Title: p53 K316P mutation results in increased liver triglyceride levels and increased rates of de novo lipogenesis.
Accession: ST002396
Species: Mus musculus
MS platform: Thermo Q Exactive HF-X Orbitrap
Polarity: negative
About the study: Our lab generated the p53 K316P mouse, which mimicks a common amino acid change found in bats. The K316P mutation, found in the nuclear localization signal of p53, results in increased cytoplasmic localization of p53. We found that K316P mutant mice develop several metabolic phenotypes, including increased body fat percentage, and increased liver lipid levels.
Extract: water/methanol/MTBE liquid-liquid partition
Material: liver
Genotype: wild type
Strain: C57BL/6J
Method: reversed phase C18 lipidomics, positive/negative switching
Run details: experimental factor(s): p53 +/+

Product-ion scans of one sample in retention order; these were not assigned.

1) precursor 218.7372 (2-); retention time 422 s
peak_mz	relative abundance
198.981	1000
178.992	766
198.999	734
132.990	332
170.987	317
154.991	301
60.640	267
232.241	245
157.555	233
229.603	233
57.772	232
113.119	228
159.896	224
63.404	220
65.525	216
102.302	213

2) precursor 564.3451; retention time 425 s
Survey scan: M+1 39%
peak_mz	relative abundance
564.347	1000
217.045	331
302.668	90
426.770	87
217.024	86

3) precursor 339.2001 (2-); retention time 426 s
peak_mz	relative abundance
339.200	1000
216.659	110
183.012	97
318.981	70
278.986	56
60.732	36
298.994	33
290.987	29
75.131	27
265.957	25
131.000	22
113.242	21
104.482	20

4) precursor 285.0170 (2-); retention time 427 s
peak_mz	relative abundance
257.022	1000
264.991	312
244.985	234
60.989	179
216.989	138
178.992	90
149.580	88
61.364	79
105.559	78
236.998	72
125.787	72
53.173	71
83.237	70

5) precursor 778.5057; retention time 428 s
peak_mz	relative abundance
60.991	1000
302.193	823
156.871	492
58.065	463
176.132	437
229.845	435

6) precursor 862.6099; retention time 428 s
peak_mz	relative abundance
213.014	1000
103.857	575
231.815	501
309.254	495
660.078	484
590.144	435
198.814	433
659.949	424
237.925	416
168.186	400

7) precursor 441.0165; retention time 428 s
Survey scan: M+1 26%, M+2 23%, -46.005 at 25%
peak_mz	relative abundance
441.017	1000
96.959	78
302.196	78
95.017	64
420.996	60
57.921	58
168.990	54
141.178	46

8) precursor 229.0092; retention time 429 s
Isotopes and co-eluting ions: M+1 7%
peak_mz	relative abundance
229.009	1000

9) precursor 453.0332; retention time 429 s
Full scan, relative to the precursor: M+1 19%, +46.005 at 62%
peak_mz	relative abundance
453.035	1000
213.014	606
143.011	240
250.029	92
376.240	92

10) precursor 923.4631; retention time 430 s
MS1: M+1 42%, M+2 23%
peak_mz	relative abundance
302.190	1000
327.232	729
159.049	517
546.608	480
200.247	439

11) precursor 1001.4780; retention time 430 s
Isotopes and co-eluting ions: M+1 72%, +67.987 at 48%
peak_mz	relative abundance
327.236	1000
913.297	486
255.083	441
146.812	434
702.118	434
402.002	432
495.376	422

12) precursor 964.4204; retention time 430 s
peak_mz	relative abundance
78.958	1000
535.163	755
89.034	411
71.961	392
